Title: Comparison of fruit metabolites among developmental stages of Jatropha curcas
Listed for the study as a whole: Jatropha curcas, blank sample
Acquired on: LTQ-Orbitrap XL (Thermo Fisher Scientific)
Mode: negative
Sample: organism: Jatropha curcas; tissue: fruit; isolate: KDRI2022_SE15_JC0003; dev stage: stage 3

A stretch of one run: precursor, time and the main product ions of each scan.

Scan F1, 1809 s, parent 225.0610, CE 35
179.0768 999

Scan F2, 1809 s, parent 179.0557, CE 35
86.9337 149
89.0403 628
101.0799 94
113.0478 176
119.0304 443
131.0023 185
143.0627 650
148.9519 75
158.8885 65
161.1175 999

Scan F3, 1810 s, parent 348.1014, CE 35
207.1531 999
304.0600 850

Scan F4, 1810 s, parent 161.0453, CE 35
58.9905 127
71.0732 86
85.0600 180
89.0278 361
97.0229 305
100.9868 372
113.0643 886
124.9936 749
131.0516 999
143.0628 459

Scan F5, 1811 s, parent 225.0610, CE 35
178.9909 999

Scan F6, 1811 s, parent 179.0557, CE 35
87.0576 148
89.1040 693
101.0927 93
113.1048 161
117.0802 76
118.8866 397
131.0899 146
143.0204 597
149.0182 76
161.0072 999

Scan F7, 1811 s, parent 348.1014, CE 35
207.1498 999
304.0707 861

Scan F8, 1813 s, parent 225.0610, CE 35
178.5035 96
179.1056 999

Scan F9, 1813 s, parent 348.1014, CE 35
207.1337 999
304.0191 908

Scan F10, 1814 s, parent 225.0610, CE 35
178.9558 999

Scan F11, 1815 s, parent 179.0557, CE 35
71.0836 57
87.0978 99
89.0374 679
101.0341 100
113.0848 202
118.9299 353
131.0656 209
143.0588 667
148.9561 152
161.0219 999

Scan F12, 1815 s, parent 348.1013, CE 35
207.0459 999
304.0094 870
